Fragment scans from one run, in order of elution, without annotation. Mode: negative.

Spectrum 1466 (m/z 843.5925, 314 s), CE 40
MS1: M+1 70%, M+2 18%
99.924=34 115.919=1000 158.975=214

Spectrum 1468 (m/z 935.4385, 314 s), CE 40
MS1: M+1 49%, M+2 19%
78.957=1000 140.011=99 196.037=159 270.966=137
279.234=146 280.237=88 476.279=89 535.211=144
579.204=323 843.423=212

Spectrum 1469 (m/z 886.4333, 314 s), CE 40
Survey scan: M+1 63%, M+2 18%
78.958=1000 99.924=288 115.919=177 152.995=110
179.892=242 196.894=431 279.232=276 542.197=128
868.422=132 886.432=262

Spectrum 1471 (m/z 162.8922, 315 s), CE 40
68.994=9 91.018=9 92.994=94 114.999=8
116.919=42 118.923=12 118.992=18 142.992=44
145.890=57 162.893=1000

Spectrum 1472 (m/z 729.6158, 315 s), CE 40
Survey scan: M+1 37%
81.891=632 119.154=805 159.043=987 200.249=714
458.785=784 500.383=772 683.613=1000

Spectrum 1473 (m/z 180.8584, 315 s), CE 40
68.994=18 79.956=14 92.993=15 104.994=10
136.982=28 140.994=14 161.002=17 163.887=41
164.895=30 180.858=1000

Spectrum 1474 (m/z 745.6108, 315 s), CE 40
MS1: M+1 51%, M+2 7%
78.957=568 98.979=414 114.084=451 154.984=472
253.216=597 273.938=470 281.249=1000 395.394=527
480.717=538 699.602=623

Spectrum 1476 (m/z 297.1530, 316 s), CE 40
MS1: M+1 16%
62.963=27 170.003=24 183.011=458 184.019=28
197.027=39 216.009=19 228.989=31 256.984=23
276.990=26 297.153=1000

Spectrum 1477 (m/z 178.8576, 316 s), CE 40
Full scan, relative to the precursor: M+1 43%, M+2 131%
92.868=8 92.994=46 111.004=17 116.920=12
130.992=19 134.987=10 138.999=9 161.885=177
162.893=74 178.858=1000

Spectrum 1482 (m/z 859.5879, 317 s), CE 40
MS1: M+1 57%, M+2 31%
99.925=30 115.919=1000 158.974=265

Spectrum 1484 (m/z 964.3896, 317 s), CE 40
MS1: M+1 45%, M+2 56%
78.957=657 115.919=762 158.975=207 162.892=360
241.860=144 242.860=684 267.893=117 279.233=133
604.159=174 932.404=1000

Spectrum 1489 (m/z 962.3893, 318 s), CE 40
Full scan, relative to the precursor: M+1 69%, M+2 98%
69.894=143 78.958=499 159.893=104 160.892=243
239.860=231 240.860=408 422.941=87 592.082=88
602.161=162 930.401=1000

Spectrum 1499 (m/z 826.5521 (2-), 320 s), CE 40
255.233=230 256.238=191 257.238=48 301.217=282
302.221=232 303.223=118 764.522=46 765.531=102
766.532=1000 1232.463=44

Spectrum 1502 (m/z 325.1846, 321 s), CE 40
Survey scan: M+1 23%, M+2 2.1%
170.003=17 183.011=424 184.019=16 197.027=95
216.010=18 230.026=22 325.185=1000

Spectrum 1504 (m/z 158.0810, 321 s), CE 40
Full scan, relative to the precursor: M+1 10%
58.028=242 98.060=52 114.091=94 115.919=1000
116.070=304 116.927=32 140.071=75 141.889=39
158.081=115

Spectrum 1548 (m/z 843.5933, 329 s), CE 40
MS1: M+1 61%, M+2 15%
61.987=345 115.919=1000 116.927=44 158.975=244

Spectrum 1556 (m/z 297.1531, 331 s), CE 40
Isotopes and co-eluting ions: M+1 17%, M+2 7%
62.963=23 183.011=526 184.019=22 197.027=48
216.010=23 228.989=29 276.988=22 297.153=1000

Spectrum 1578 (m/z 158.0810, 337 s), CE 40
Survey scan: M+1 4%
58.028=229 98.060=53 114.091=70 115.919=1000
116.070=299 116.927=36 140.071=65 141.889=38
158.081=123

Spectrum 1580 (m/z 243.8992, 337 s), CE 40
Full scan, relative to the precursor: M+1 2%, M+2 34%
61.987=1000 99.924=70 100.924=37 115.919=61
159.893=408 197.906=204 200.851=103 243.900=169

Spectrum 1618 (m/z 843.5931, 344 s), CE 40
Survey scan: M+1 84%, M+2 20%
61.987=100 69.983=45 115.919=1000 116.927=37
158.975=211 236.911=30

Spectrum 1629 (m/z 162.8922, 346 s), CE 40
68.994=9 91.018=6 92.994=74 116.920=20
116.927=5 118.991=18 119.048=6 142.992=39
145.890=55 162.893=1000

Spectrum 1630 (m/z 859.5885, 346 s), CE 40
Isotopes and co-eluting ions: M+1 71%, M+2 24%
115.919=1000 116.927=30 158.974=227

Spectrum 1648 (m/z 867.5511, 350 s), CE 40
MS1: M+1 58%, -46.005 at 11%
61.987=1000

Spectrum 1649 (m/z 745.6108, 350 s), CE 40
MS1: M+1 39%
77.099=315 78.957=351 91.004=338 227.140=332
255.233=463 279.233=1000 327.232=309 481.299=315
524.742=328 564.999=350

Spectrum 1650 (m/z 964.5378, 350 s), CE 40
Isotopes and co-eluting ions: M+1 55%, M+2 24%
115.919=1000 158.974=278

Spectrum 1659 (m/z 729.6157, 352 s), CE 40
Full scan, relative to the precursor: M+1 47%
72.044=284 118.950=279 188.113=329 255.234=433
279.234=1000 639.688=268

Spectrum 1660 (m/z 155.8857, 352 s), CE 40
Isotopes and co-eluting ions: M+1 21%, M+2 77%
78.009=7 121.906=5 139.891=102 155.886=1000

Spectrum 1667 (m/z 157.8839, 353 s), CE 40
58.028=169 98.060=18 112.075=24 113.925=17
114.091=44 115.919=16 116.070=223 140.071=48
141.889=101 157.884=1000

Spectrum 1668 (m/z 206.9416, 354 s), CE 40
92.994=60 116.994=76 118.992=86 148.899=36
162.982=89 164.895=1000 166.992=60 174.860=106
186.999=66 206.942=126

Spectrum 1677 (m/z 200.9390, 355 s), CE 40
99.924=65 129.102=38 130.050=123 132.990=35
152.996=31 158.892=1000 160.985=37 161.001=45
180.991=108 200.939=111

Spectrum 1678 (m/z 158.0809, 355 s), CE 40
58.028=111 99.924=34 114.091=40 115.919=1000
116.070=151 116.927=41 140.071=35 141.889=54
158.081=72

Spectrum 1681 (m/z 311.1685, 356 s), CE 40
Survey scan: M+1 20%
79.956=19 119.048=17 183.011=521 197.028=56
202.993=16 311.169=1000

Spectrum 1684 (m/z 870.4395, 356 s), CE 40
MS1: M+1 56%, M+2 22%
61.987=153 78.957=1000 99.924=316 179.891=326
180.899=140 196.894=404 526.204=279 810.396=130
852.423=178 870.438=270

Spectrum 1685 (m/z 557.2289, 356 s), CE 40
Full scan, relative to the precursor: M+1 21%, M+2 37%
155.886=133 156.894=1000 172.889=50 525.239=404

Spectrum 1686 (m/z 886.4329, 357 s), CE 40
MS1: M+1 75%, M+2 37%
78.958=1000 99.925=158 115.920=93 116.927=251
179.891=287 180.899=140 196.894=558 399.233=100
526.203=910 544.215=107

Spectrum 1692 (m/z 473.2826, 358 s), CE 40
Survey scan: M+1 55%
69.075=33 69.079=48 74.050=23 76.913=22
113.997=26 194.959=25 205.159=246 328.984=42
457.251=139 473.283=1000

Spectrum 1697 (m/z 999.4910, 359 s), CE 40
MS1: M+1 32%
90.922=498 90.932=1000 91.930=760 93.946=327
107.925=240 109.940=177 147.920=184 149.936=774
192.928=214 193.926=455

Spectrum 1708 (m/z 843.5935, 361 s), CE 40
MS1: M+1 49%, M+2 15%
66.904=34 99.924=60 115.919=1000 116.988=33
158.974=266 167.172=31 340.943=31 389.881=37
555.647=45 626.160=47

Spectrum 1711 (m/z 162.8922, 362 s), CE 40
68.994=9 91.017=8 92.994=89 114.999=7
118.991=18 142.992=46 145.889=57 162.893=1000

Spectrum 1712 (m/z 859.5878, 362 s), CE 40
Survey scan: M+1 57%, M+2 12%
99.924=36 115.919=1000 116.927=37 158.974=257

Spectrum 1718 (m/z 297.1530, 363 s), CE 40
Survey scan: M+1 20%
62.962=44 183.011=448 184.019=40 197.027=36
216.010=25 228.990=37 236.999=26 256.983=40
276.989=25 297.153=1000

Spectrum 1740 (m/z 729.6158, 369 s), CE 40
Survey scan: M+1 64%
58.200=764 79.458=725 81.582=743 102.187=721
124.811=734 141.723=690 192.224=731 273.151=803
285.366=1000 304.079=765

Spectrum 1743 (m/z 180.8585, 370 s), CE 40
68.994=19 79.956=31 92.993=36 136.982=52
140.995=24 160.985=19 161.002=21 163.887=76
164.895=47 180.858=1000

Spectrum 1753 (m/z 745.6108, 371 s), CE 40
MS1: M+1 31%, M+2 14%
78.958=1000 159.060=419 218.221=387 296.800=403
390.078=389 462.464=411 506.219=460 564.454=501
592.698=483 699.596=421

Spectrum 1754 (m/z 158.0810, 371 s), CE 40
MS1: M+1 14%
58.028=277 98.060=57 99.924=43 114.091=94
115.919=1000 116.070=312 116.928=40 140.071=71
141.889=37 158.081=141

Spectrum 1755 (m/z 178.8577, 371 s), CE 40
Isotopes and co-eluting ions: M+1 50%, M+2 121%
90.997=18 92.994=41 111.004=19 116.919=26
130.992=28 134.987=27 159.005=32 161.885=258
162.892=128 178.858=1000

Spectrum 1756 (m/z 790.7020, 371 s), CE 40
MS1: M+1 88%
78.957=1000 152.995=538 255.233=815 281.249=549
283.244=254 327.233=825 417.241=162 421.413=397
703.674=615 790.700=165

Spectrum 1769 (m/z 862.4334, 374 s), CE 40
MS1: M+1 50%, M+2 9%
78.958=1000 99.924=367 115.919=312 152.995=137
179.892=248 196.894=338 255.233=388 518.196=164
802.392=137 862.427=143

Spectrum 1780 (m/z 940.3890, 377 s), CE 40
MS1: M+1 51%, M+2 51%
78.957=561 115.919=527 162.892=323 218.921=80
241.861=86 242.860=501 255.234=110 401.126=84
580.156=135 908.401=1000

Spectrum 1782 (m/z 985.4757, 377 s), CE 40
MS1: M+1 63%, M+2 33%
78.957=1000 99.924=251 115.920=302 116.927=297
179.891=359 180.899=162 196.894=378 283.266=157
967.460=261 985.479=554

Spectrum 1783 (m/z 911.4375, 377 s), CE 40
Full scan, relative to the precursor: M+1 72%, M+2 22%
78.958=1000 196.037=96 255.234=268 256.237=109
283.264=75 452.280=104 511.210=198 527.201=109
555.198=316 819.429=105

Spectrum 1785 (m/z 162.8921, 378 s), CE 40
53.011=7 92.994=73 94.992=18 116.920=24
118.991=9 135.044=12 142.992=46 143.010=13
145.889=50 162.893=1000

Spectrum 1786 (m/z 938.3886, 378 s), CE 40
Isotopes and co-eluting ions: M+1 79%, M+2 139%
78.958=680 159.893=157 160.891=258 239.861=178
240.859=343 255.233=98 265.891=77 399.125=84
578.160=108 906.399=1000

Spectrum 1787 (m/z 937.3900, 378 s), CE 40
78.957=558 121.999=87 159.893=378 238.859=146
239.860=524 255.234=103 264.892=80 398.123=100
577.155=172 905.400=1000

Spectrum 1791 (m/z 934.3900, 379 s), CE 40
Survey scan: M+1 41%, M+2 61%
78.957=676 156.894=582 236.861=679 248.068=93
261.894=103 569.418=93 574.159=212 592.226=124
599.890=102 902.402=1000

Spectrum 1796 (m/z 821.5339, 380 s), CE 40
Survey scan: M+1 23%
78.957=563 175.123=167 237.805=156 283.268=885
327.234=891 613.725=176 821.538=1000

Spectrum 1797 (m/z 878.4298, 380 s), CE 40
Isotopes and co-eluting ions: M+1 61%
78.958=1000 116.927=222 179.891=397 180.898=182
196.894=370 261.960=107 327.348=111 518.200=621
590.194=211 794.548=141

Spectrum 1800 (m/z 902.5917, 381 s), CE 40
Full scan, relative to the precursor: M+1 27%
78.957=258 85.935=179 86.057=174 125.159=210
129.830=191 307.265=694 327.232=1000 439.939=231
842.564=516

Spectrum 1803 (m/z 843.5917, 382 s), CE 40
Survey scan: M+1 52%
61.987=830 115.919=1000 158.974=296 425.869=59
454.684=55 527.789=59 533.902=68 803.372=69

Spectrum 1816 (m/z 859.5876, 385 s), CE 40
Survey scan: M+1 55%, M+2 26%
115.919=1000 116.927=34 158.975=314 369.041=30

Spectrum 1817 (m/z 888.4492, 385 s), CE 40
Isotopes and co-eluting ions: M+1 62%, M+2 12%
78.957=1000 99.924=289 115.919=138 141.959=127
179.891=351 196.894=446 281.249=309 544.215=194
870.434=133 888.436=311

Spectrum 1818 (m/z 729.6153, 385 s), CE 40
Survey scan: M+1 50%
126.897=675 168.157=978 481.426=866 683.612=1000

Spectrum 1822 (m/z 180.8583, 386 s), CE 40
68.994=29 79.956=26 94.992=19 132.990=25
136.982=23 140.995=23 161.001=21 163.887=44
164.895=29 180.858=1000

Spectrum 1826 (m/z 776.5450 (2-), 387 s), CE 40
168.043=49 227.202=34 253.218=1000 255.233=915
716.525=956 776.544=33 964.687=44

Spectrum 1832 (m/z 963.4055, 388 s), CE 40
78.958=564 110.874=78 143.898=78 159.893=343
168.894=82 184.925=80 238.858=129 239.861=302
603.173=137 931.414=1000

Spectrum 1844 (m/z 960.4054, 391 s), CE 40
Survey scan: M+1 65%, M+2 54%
78.957=521 140.899=108 156.894=473 230.933=70
236.862=605 281.249=85 283.281=68 310.045=73
600.176=217 928.416=1000

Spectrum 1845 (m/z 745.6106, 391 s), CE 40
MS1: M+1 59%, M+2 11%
334.277=511 439.324=512 601.582=508 699.605=1000

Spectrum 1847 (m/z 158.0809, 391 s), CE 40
58.028=261 98.060=49 99.924=41 114.091=95
115.919=1000 116.070=311 116.927=59 140.071=75
141.889=50 158.081=128

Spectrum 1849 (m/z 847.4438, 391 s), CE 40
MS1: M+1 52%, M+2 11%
78.958=758 99.924=161 115.920=439 116.927=214
152.995=113 179.892=251 180.900=129 196.894=320
255.234=174 847.442=1000

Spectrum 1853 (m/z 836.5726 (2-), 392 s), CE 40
152.994=74 283.241=55 283.264=62 327.233=158
328.237=229 329.239=115 465.319=76 749.507=83
775.553=64 776.552=1000

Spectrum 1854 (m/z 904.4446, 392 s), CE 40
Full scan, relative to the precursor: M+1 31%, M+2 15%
78.958=1000 99.924=138 116.927=331 179.891=421
196.895=496 222.933=126 544.215=739 560.856=122
577.646=137 673.825=161

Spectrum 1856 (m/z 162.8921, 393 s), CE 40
92.994=98 94.992=13 114.999=13 116.920=19
118.992=15 119.049=15 135.044=11 142.992=42
145.890=51 162.893=1000

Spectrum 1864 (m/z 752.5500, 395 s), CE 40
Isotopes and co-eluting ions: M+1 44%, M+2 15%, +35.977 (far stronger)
78.958=237 152.995=43 158.026=131 176.037=67
255.233=865 281.249=1000 391.229=35 417.241=38
544.589=33 752.552=619

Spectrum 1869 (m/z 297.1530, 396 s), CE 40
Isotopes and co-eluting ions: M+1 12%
62.963=40 69.951=25 173.001=19 183.011=505
184.019=21 190.992=19 197.027=51 216.011=20
256.983=28 297.153=1000

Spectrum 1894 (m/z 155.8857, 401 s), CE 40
58.028=35 70.985=9 79.906=9 84.044=45
99.051=10 139.891=88 155.886=1000

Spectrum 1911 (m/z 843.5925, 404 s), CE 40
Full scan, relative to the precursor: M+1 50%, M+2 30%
115.919=1000 158.975=243 195.958=30 606.044=35
782.032=32

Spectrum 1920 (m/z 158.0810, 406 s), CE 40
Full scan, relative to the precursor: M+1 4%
58.028=240 98.060=41 114.091=66 115.919=1000
116.070=283 116.927=41 140.070=65 141.889=39
158.081=119

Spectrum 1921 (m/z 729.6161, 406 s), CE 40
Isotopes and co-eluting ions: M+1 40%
80.947=842 108.867=984 343.773=806 360.293=853
392.246=872 403.226=736 404.285=1000

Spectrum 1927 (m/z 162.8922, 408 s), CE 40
68.994=7 92.994=91 94.993=8 118.923=6
118.992=18 119.049=11 121.040=6 142.992=42
145.889=57 162.893=1000

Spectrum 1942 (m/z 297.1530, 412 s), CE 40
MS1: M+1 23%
62.962=47 183.011=492 184.020=17 197.028=38
216.009=28 216.991=22 228.989=19 256.984=34
276.989=18 297.153=1000

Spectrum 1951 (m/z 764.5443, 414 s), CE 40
78.958=323 140.011=128 196.038=65 241.218=161
255.233=821 281.249=296 303.233=532 329.249=1000
452.279=88 704.526=83

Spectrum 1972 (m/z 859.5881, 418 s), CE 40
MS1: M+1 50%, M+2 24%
115.919=1000 158.974=248

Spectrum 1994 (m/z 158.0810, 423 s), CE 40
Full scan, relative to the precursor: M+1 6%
58.028=284 98.060=40 99.924=42 114.091=79
115.919=1000 116.070=302 116.927=47 140.071=75
141.889=40 158.081=121

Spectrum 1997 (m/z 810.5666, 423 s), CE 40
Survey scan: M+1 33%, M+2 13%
70.012=97 78.958=450 152.994=140 283.263=173
303.233=1000 317.881=90 419.260=123 434.794=93
464.317=113 750.544=485

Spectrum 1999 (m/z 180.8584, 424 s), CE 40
68.994=35 79.956=25 92.993=33 136.983=50
140.994=32 160.984=28 161.001=29 163.887=99
164.895=49 180.858=1000

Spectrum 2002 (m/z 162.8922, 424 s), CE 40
68.994=6 91.017=6 92.994=92 94.992=7
116.919=34 118.992=18 119.049=7 142.992=51
145.890=65 162.893=1000

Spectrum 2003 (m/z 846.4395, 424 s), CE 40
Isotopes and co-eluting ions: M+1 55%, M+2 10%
78.957=1000 99.924=320 115.919=201 179.892=344
196.894=425 239.238=220 502.202=288 786.390=159
828.424=228 846.430=342

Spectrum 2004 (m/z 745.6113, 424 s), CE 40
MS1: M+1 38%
78.958=521 116.042=241 283.244=471 301.897=263
327.234=1000 365.108=273 436.284=567 699.605=376

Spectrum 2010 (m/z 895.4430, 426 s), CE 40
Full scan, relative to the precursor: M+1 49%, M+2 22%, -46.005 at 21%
78.958=1000 139.907=130 187.892=113 436.285=154
437.287=133 493.202=150 495.216=306 511.209=242
539.208=543 803.434=255

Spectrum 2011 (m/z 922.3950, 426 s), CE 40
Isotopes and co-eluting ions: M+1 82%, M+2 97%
78.957=543 144.896=92 159.893=118 160.891=251
223.856=94 239.860=126 240.858=317 255.847=105
562.160=211 890.407=1000

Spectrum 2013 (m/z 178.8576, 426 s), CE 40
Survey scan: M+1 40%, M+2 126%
88.124=9 90.997=15 92.994=41 111.004=18
116.920=13 130.992=14 134.987=18 161.885=195
162.892=95 178.858=1000

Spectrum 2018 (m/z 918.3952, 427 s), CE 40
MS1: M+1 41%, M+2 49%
78.958=568 140.899=137 156.894=331 165.894=80
171.881=69 181.925=94 219.858=91 236.862=592
558.165=198 886.405=1000

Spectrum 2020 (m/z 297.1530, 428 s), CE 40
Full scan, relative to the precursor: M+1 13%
62.963=28 183.011=501 184.019=20 197.027=50
216.009=25 256.985=30 297.153=1000

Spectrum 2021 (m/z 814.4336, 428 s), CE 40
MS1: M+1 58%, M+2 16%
78.957=1000 99.924=260 179.891=243 196.895=400
255.234=341 279.234=377 327.233=592 746.515=291
754.387=226 814.436=637

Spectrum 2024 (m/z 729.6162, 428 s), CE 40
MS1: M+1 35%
56.003=813 154.939=764 170.014=829 441.699=1000

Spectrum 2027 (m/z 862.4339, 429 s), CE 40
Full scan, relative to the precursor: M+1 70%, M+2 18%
78.957=946 99.924=136 115.919=165 116.927=308
179.891=449 180.899=268 196.894=545 327.232=383
502.204=1000 802.576=285

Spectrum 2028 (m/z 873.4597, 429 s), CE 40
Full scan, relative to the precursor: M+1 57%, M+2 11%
78.957=750 99.924=157 115.919=363 116.927=206
179.892=288 196.895=213 283.266=139 502.468=140
630.961=132 873.455=1000

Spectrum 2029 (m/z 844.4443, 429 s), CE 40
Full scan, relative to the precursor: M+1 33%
78.958=1000 96.959=166 97.930=302 115.919=820
158.975=260 177.897=254 194.900=457 239.239=286
500.207=324 844.437=301

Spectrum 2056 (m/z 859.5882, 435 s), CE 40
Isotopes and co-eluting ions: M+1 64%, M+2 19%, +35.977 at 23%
115.919=1000 158.974=229

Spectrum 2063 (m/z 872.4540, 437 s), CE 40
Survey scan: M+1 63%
78.957=1000 99.924=235 115.919=240 179.891=256
196.894=372 401.248=128 528.220=234 812.407=186
854.439=135 872.448=210

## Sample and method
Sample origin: Mus musculus
Instrument: Thermo Q Exactive Plus Orbitrap
Study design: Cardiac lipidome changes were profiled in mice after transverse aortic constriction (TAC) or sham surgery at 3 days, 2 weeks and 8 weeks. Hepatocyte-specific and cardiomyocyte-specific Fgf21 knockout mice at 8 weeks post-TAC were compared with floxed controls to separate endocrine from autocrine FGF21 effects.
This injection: genotype: hepatocyte-specific Fgf21 knockout (Alb-Cre); method: negative ion mode, reversed phase C18; material: heart; treatment: transverse aortic constriction; time: 8 weeks post-surgery
Data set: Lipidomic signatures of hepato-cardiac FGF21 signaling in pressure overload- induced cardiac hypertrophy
